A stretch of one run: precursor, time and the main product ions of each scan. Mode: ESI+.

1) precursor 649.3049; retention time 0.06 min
649.3137:20 329.9090:5 281.2986:5 224.2591:6 217.1104:28 173.0834:29 161.1417:5 155.0704:100 125.0851:4 111.0453:10 106.1332:4

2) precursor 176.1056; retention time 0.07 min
176.1058:77 161.0845:6 149.0247:10 136.0837:7 135.0791:100 134.0731:46 108.0697:23 95.0614:8 94.0540:19 93.0459:8 88.0220:39 87.0452:8 83.0617:5 82.0530:42

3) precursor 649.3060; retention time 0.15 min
544.1735:6 535.0180:7 426.2800:8 314.0972:6 217.1100:30 173.0834:29 155.0724:100 111.0448:12 111.0379:5

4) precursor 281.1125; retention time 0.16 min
259.8942:65 249.9141:12 241.8873:31 237.0901:36 236.8783:57 231.8993:63 219.0765:100 215.9037:12 208.8873:26 193.1003:32 175.0518:12 107.0718:30 89.0612:33 84.9609:11

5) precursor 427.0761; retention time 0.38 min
404.8204:22 324.8487:37 321.0493:61 307.0389:35 297.0544:32 279.0434:100 261.0284:60 243.0169:56 219.0170:40 201.0069:62 177.0083:17 161.0134:20 136.0617:67 98.9768:25

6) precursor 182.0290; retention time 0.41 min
161.0092:5 160.0134:11 159.9690:14 159.0130:100 158.0167:4 156.9973:7 144.9973:13 141.9585:8 136.0756:9 131.9741:25 130.9818:16 116.9663:14 113.9639:46 90.9481:4

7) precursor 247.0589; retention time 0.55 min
247.0589:100 238.9178:2 237.9116:3 232.0738:3 231.0924:4 230.0963:9 224.9668:6 224.9271:10 219.1035:5 208.1227:4 124.0885:10 118.0877:4 114.0925:3 84.9607:3

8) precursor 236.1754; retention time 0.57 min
236.1754:66 231.9328:11 219.9330:8 218.1322:6 213.9224:58 208.1397:11 207.1365:100 203.9384:10 201.9225:15 183.9123:11 169.9329:7 149.0708:26 148.0889:5 88.0762:51

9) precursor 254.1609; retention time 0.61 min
237.0561:7 213.9224:11 210.1393:5 210.1093:7 209.1064:62 193.1000:31 193.0820:13 192.0765:100 191.0838:4 175.0527:4 150.0762:5 149.0709:94 107.0705:13 89.0611:13

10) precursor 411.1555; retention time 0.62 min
218.0766:9 217.0733:100 217.0505:7 200.0452:4

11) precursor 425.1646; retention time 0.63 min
232.0883:13 231.0849:100 218.0729:5 217.0693:45 214.0586:4

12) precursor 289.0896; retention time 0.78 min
289.0893:100 285.8974:4 271.0341:2 267.8874:10 259.0831:3 238.9179:2 237.9111:4 203.0266:2 192.0789:2 187.0606:8 180.0116:2 158.1188:4 114.0929:3 84.9610:3

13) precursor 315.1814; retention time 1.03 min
315.1833:20 293.8645:4 216.1228:53 193.0972:26 176.0919:15 175.0883:4 167.1202:40 159.0667:7 149.1086:4 149.0720:4 149.0617:13 124.0958:6 123.0918:100 122.0851:4

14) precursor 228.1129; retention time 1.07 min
215.0633:5 214.0620:100 213.0661:19 210.9241:22 208.9585:61 207.9648:5 206.9655:7 200.0458:7 192.9133:28 188.0818:6 187.0882:17 155.9764:5 128.9522:5 84.9611:35

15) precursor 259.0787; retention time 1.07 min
255.9231:25 253.8845:23 237.9126:98 219.0010:17 215.9041:18 214.0620:20 197.8925:20 187.0599:68 155.0724:100 98.9782:17 87.0452:25 84.9608:32

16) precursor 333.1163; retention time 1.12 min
333.1150:100 310.2173:3 202.0024:3 201.1577:3 145.0632:3 140.0699:17 86.1079:3

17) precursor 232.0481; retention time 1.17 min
232.0506:64 228.9646:32 214.0621:39 212.9539:12 210.9550:40 208.9589:100 176.9398:15 174.1298:13 171.0656:55 128.0717:16 111.0449:13 88.0225:10 85.0297:11 84.9603:64

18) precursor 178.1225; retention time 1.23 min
178.1252:100 174.9848:42 172.9525:32 161.0729:4 156.9758:2 155.9749:10 154.9419:6 151.0771:3 149.0712:5 123.0931:3 119.0494:41 108.0823:6 91.0557:13 88.0222:6

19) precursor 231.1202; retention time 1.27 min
231.1237:100 214.0587:4 210.9239:1 208.9589:3 192.9107:2 174.1299:1 84.9611:2

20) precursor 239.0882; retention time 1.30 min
228.9160:13 223.1206:9 218.9312:12 217.9630:75 212.9548:8 200.9211:26 194.9432:100 191.0834:10 125.0169:30 114.0926:11 103.0768:32 103.0406:11 89.0610:37 84.9610:38

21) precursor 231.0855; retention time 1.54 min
231.0887:100 226.9687:2 222.9456:2 214.0620:7 210.9240:5 208.9603:9 204.9352:2 192.9134:7 176.9412:2 174.1301:4 171.0673:2 111.0447:1 102.9714:2 84.9611:11

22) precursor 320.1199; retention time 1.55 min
303.1447:17 303.0986:34 289.1299:23 261.1347:29 232.0728:100 214.0618:72 214.0424:15 167.9341:16 135.1184:15 129.0536:24

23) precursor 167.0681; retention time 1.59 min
167.0699:7 154.9711:4 149.0708:10 144.9610:15 143.9987:8 139.9840:40 127.0772:4 126.0914:46 123.0933:10 120.9810:19 116.9664:50 105.9633:5 102.9718:29 84.9602:100

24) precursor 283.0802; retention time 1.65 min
283.0801:100 267.1476:4 239.1487:48 207.1162:13 192.0781:11 180.1031:4 177.1147:12 167.0258:4 149.0730:19 133.0877:53 103.0769:14 103.0404:4 89.0602:79 88.0406:13

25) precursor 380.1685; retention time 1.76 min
380.1679:100 363.1501:2 222.0947:1 214.0618:7 103.0768:2

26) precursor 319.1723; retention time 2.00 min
319.1723:100 232.0727:1

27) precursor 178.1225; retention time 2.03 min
178.1252:100 174.9848:31 172.9522:13 161.0732:10 156.9768:4 155.9767:8 154.9435:3 149.0709:14 123.0933:6 120.0541:5 119.0493:48 91.0557:11 88.0771:5 88.0220:5

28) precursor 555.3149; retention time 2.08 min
290.1550:18 289.1519:100 189.0661:6 145.0735:15

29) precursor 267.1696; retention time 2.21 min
223.1116:4 193.1004:4 185.1395:3 184.1363:11 168.0876:10 167.0841:100 150.0749:3 149.0732:30 123.0936:8 106.0669:2 102.0566:8 84.0904:2 83.0871:26 75.1013:3

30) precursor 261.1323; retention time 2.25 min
261.1339:50 245.0775:9 244.0715:72 237.9120:9 217.1094:7 216.0800:9 173.0809:34 156.0756:8 155.0701:100 127.0771:15 111.0457:13 89.0612:7 84.9603:13 83.0505:11

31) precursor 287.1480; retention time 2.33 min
282.8851:11 281.9056:12 263.9094:38 261.1380:15 255.9210:10 237.9114:42 226.8966:16 214.0619:100 181.0635:16 127.0772:11 120.0818:9 115.8756:10 114.0927:10 90.9782:41

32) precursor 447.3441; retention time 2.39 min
337.9305:5 320.0784:6 319.0701:34 302.0677:13 301.0588:100 273.0683:5 267.8872:5 193.1001:14 167.1204:15 163.0293:4 149.0732:13 149.0623:3 123.0923:3 89.0608:5

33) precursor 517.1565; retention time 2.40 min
320.0730:6 319.0696:34 303.0634:2 302.0624:14 301.0591:100 273.0643:3 229.0384:2

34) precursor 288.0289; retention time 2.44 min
288.0287:38 276.0290:5 258.0185:5 205.9870:4 202.9999:6 192.0079:4 189.9925:4 188.0129:6 187.9764:6 181.0621:100 179.0001:6 173.9973:13 163.0276:9 159.0671:10

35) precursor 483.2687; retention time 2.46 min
250.1626:2 249.1594:12 193.0970:3 168.0849:10 167.0814:100 149.0709:13 123.0917:2 121.0761:2 83.0860:22

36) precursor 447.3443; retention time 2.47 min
319.0696:39 302.0670:4 301.0591:100 301.0269:5 273.0697:4 229.0412:3 203.0253:3 149.0729:4 89.0613:3

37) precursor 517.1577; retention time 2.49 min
320.0731:5 319.0697:37 302.0624:15 301.0592:100 273.0643:3 229.0380:2

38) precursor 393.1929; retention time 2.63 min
393.1910:100 375.1862:1 258.1417:1 257.1357:10 213.1105:1 151.0294:1 150.1143:1 150.0267:7 149.0253:9 99.0452:1

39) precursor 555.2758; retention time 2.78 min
555.2773:100 276.1936:2 276.0735:1 193.1001:1

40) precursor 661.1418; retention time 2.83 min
400.0664:12 382.0497:37 381.0374:100 354.0452:17 353.0425:88 337.0467:8 335.0323:31 266.0447:12 239.0111:15 221.0004:27 206.9942:8 205.9870:27 179.0004:11 175.9768:13

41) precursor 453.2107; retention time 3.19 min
453.2113:100 338.1295:5 337.1266:27 332.1355:2 331.1260:9 319.1156:3 305.1461:2 294.1400:4 293.1368:16 289.0366:2 239.0887:35 217.1104:1 155.0701:2 145.0737:2

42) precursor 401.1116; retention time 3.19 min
401.1083:42 385.2425:7 292.0776:6 291.0747:38 274.0675:13 273.0641:100 181.0380:10 177.1120:7 163.0276:34 147.1015:14 145.0169:4 133.0859:21 103.0769:37 89.0614:30

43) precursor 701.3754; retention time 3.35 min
701.3719:100 309.2198:2 258.1400:2 120.0812:2

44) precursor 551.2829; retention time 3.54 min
551.2829:100 550.2812:4

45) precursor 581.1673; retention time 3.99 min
581.1662:22 362.1197:11 361.1164:66 317.0902:5 291.0746:5 273.0640:23 259.1072:5 255.0533:6 252.0831:10 251.0798:100 207.0539:4 181.0380:6 163.0276:21 155.0700:7

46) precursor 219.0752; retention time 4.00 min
219.0762:100 193.0609:1 176.0536:3 175.0500:28 174.0866:3 156.0735:4 155.0722:1 148.0587:2 147.0551:22 132.0461:4 120.0447:2 112.0476:2 111.0456:2 89.0602:2

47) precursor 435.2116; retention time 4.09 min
435.2113:14 391.1849:3 390.1830:8 218.1099:12 217.1065:12 174.0838:14 173.0805:21 157.0748:12 156.0732:64 155.0699:100 127.0752:5 112.0474:8 111.0441:21 83.0495:9

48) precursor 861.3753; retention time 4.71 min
861.3715:66 433.2058:18 365.1701:28 323.1128:9 259.1074:33 219.0762:45 217.1068:38 213.1055:10 193.0972:31 175.0865:9 173.0808:34 155.0701:100 149.0709:37 111.0456:20

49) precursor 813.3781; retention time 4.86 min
713.3137:22 593.1905:18 433.2060:47 377.0894:44 361.1159:17 281.1128:16 251.0800:17 219.0762:60 217.1069:54 173.0807:38 155.0701:100 103.0881:62 101.1088:29 101.0725:50

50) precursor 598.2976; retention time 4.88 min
408.1766:19 365.1707:37 219.0760:26 217.1069:58 193.1001:20 192.0765:32 173.0807:32 155.0702:100 149.0710:40 129.0910:99 128.0723:32 111.0456:26 101.0612:22 89.0603:22

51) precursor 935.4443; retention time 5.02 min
935.4445:100 273.0683:1 173.0834:1 155.0700:1

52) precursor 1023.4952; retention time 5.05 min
1023.4968:100 965.2524:1 836.9807:1 344.8336:1 338.2319:1 327.0363:1 248.3090:1 173.0827:1 166.8780:1 155.0727:3 129.1046:1 110.8904:1

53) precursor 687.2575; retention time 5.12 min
687.2594:100 361.1185:4 288.1362:3 273.0640:6 251.0800:6 219.0798:2 217.1102:5 173.0833:4 163.0301:2 155.0701:11 111.0456:3 103.0768:3 89.0610:2 85.0773:2

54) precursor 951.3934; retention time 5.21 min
951.3932:100 908.4252:1 907.4003:2 777.3693:1 217.1097:1 173.0833:1 155.0701:2 149.0725:1

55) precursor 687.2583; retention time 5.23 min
687.2612:100 433.2118:1 219.0797:3 217.1105:8 199.0988:1 193.0991:1 173.0808:9 156.0756:2 155.0702:19 149.0717:2 129.0560:1 111.0446:5 103.0768:4 83.0502:1

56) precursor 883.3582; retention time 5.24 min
883.3569:100 735.2886:2 709.3132:2 605.2830:2 435.1836:1 433.2060:3 389.1807:3 261.1368:1 219.0762:8 217.1068:9 173.0833:6 155.0701:20 113.0616:1 111.0456:3

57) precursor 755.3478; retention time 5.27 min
755.3446:100 649.3056:2 433.2048:4 389.1880:1 261.1334:2 217.1067:8 208.1044:1 173.0808:7 156.0762:2 155.0701:20 149.0729:1 111.0456:3 103.0758:2 89.0611:2

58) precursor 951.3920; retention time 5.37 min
951.3931:100 908.4045:1 907.4050:2 777.3575:1 543.2413:1 155.0702:1

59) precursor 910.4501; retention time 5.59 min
865.4064:8 433.2061:10 389.1805:5 261.1334:6 218.1100:4 217.1067:23 199.0961:4 174.0838:4 173.0806:28 156.0757:12 155.0701:100 129.0549:5 111.0456:17 83.0496:6

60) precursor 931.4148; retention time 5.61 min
931.4134:100 473.2081:2 455.1985:1 220.0814:1 219.0764:3 218.1123:1 217.1066:5 173.0809:5 156.0733:3 155.0701:16 129.0564:2 111.0443:3 89.0611:2 83.0502:1

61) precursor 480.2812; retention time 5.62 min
433.2059:21 345.1914:10 317.1595:12 218.1104:10 217.1068:73 173.0834:27 156.0759:8 155.0701:92 130.0959:9 129.0910:100 111.0457:17 103.0769:10 101.0612:85 89.0611:14

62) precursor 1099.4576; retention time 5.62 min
1099.4569:100 951.4180:2 649.3115:2 605.2881:2 433.2044:4 389.1813:5 281.1151:2 261.1371:2 219.0764:12 217.1068:11 173.0807:12 155.0701:34 111.0443:5 83.0505:3

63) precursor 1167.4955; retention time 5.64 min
1167.4926:100 697.3339:1 261.0742:1 236.1474:1 219.0779:3 217.1086:1 173.0833:1 155.0703:8

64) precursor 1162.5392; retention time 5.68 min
649.3054:8 435.1751:5 433.2064:15 389.1795:7 281.1123:5 261.1331:8 219.0762:37 217.1067:34 173.0807:29 156.0757:6 155.0701:100 129.0546:5 111.0443:17 83.0505:6

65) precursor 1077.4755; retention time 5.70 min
433.2064:17 365.1703:26 323.1133:11 261.1328:8 259.1074:36 219.0762:37 217.1068:38 213.1021:9 193.0971:28 173.0808:30 155.0701:100 149.0709:33 129.0562:8 111.0443:21

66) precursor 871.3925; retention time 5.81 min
871.3923:100 173.0808:1 155.0702:1

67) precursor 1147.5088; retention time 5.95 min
1147.5125:100 433.2126:2 389.1830:2 257.0905:2 219.0793:5 218.1121:2 217.1069:6 173.0810:7 156.0754:5 155.0702:27 129.0557:1 127.0765:1 111.0446:6 83.0501:1

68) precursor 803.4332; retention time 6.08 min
803.4288:100 626.2968:5 625.2933:17 452.2536:4 451.2509:17 433.2475:6 217.1069:8 173.0808:11 155.0701:29 147.1014:4 129.0563:3 111.0456:8 103.0757:14 89.0611:4

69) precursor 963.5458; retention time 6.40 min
495.2725:3 494.2700:32 493.2667:100 394.1810:13 393.1779:55 350.1912:3 349.1881:15 217.1067:2 173.0807:3 155.0701:10

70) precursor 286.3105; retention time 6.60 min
286.3100:100 269.3022:1 269.2258:2 268.2993:6 199.1478:1 195.0909:2 182.0917:3 181.0882:25 180.0806:36 159.1164:1 109.1018:1 95.0860:1 85.1016:1 81.0703:1

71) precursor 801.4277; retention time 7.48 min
801.4265:100 413.2655:4 359.0290:1 155.0721:1 147.1014:2 147.0472:1 133.0876:1 104.0789:1 103.0757:10 95.0164:1

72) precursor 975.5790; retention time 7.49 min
975.5774:100 876.4896:6 875.4850:10 857.4719:3 833.5048:4 832.5001:25 831.4965:42 745.3899:3 684.4362:3 683.4344:8 665.4243:3 155.0698:3 147.1035:2 103.0768:10

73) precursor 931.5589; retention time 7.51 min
931.5551:100 832.4656:5 831.4589:8 813.4491:4 789.4742:3 788.4740:22 787.4704:42 701.3631:3 640.4107:4 639.4074:9 621.3965:2 155.0697:3 147.1016:3 103.0757:14

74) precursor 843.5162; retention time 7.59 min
843.5077:100 744.4114:5 743.4077:10 725.3954:3 701.4247:3 700.4213:19 699.4182:39 552.3580:2 551.3547:7 363.1980:2 319.1726:3 147.1040:3 103.0776:17 89.0619:2

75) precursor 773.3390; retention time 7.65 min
773.3394:100 344.9765:1 303.0567:3 302.0591:2 301.0589:2 155.0701:1 147.1014:3 147.0490:1 133.0876:1 104.0801:1 103.0756:15 95.0163:1 91.0578:1 89.0611:2

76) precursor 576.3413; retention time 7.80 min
576.3405:5 263.1119:4 251.1124:9 240.0957:4 239.0946:17 221.0835:4 207.0864:15 181.0709:7 159.1015:3 147.1014:25 147.0471:4 104.0790:6 103.0756:100 89.0601:4

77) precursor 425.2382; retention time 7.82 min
251.1127:3 225.0463:3 207.0864:15 193.0712:2 182.0723:3 181.0708:23 169.0346:2 167.0554:7 163.0626:7 147.1014:16 147.0471:3 104.0790:6 103.0757:100 87.0446:2

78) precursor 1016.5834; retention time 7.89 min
263.1131:3 251.1124:7 225.0426:8 207.0865:10 191.0730:3 181.0709:7 167.0554:2 159.1014:3 147.1014:28 147.0471:6 115.0754:3 104.0789:5 103.0757:100 89.0602:3

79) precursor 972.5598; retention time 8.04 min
371.0659:4 311.0973:9 227.0216:4 225.0426:14 207.0866:4 181.0711:4 147.1015:23 147.0471:4 104.0802:4 103.0757:100 95.0173:3 91.0578:5 89.0602:5 87.0454:3

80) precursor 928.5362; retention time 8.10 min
311.0975:7 251.1127:3 227.0215:3 225.0426:11 207.0866:4 181.0710:3 147.1014:22 147.0472:5 133.0861:3 104.0790:5 103.0757:100 95.0173:3 91.0579:5 89.0602:4

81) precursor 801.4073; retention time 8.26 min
801.4082:100 285.0088:2 225.0429:3 177.1120:2 147.1014:12 147.0471:5 133.0858:5 117.0910:2 104.0788:3 103.0756:61 101.0602:2 95.0163:4 91.0579:2 87.0445:3

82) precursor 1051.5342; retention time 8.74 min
1051.5320:100 263.0188:1 225.0461:1 191.0744:1 148.1066:1 147.1014:5 147.0490:2 133.0876:1 117.0925:1 104.0801:2 103.0757:24 95.0173:2 89.0611:2 87.0454:1

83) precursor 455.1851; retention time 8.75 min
455.1883:100 299.0620:1 255.0891:1 238.0799:1 237.0789:6 227.0248:1 225.0463:2 223.0637:1 147.1015:1 147.0488:1 104.0803:1 103.0757:14 95.0163:1 89.0609:1

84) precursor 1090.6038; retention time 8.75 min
385.1157:3 300.0618:3 299.0612:14 251.1165:3 237.0787:4 225.0463:4 207.0899:3 181.0708:4 167.0552:4 147.1014:27 147.0470:5 104.0802:4 103.0757:100 89.0611:4

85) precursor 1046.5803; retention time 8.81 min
385.1164:3 300.0621:3 299.0613:15 237.0789:4 225.0424:4 207.0864:3 181.0709:5 167.0552:3 147.1014:25 147.0471:4 104.0790:4 103.0757:100 95.0163:3 89.0601:4

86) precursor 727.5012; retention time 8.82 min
727.4952:16 449.2623:3 448.2592:24 447.2559:100 147.1013:5 103.0757:22 89.0602:2

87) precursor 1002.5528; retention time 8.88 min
385.1165:3 300.0615:4 299.0614:13 237.0792:4 225.0426:4 207.0868:3 181.0708:4 167.0552:4 147.1015:22 147.0472:4 104.0790:5 103.0757:100 95.0163:3 89.0602:5

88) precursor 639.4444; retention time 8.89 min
639.4440:17 360.2070:20 359.2037:100 103.0757:7

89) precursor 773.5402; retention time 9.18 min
773.5373:16 493.2874:3 492.2853:27 491.2822:100 433.2401:2 147.1013:3 103.0757:13

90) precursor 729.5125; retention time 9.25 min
729.5106:18 449.2614:3 448.2592:24 447.2559:100 147.1015:3 103.0757:16

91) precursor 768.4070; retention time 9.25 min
768.4031:4 311.0969:3 300.0619:3 299.0612:11 237.0787:5 225.0425:5 191.0731:3 167.0552:11 149.0446:3 147.1014:27 147.0470:7 104.0789:5 103.0756:100 89.0601:5

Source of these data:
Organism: Homo sapiens
Mass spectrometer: Q Exactive
Preparation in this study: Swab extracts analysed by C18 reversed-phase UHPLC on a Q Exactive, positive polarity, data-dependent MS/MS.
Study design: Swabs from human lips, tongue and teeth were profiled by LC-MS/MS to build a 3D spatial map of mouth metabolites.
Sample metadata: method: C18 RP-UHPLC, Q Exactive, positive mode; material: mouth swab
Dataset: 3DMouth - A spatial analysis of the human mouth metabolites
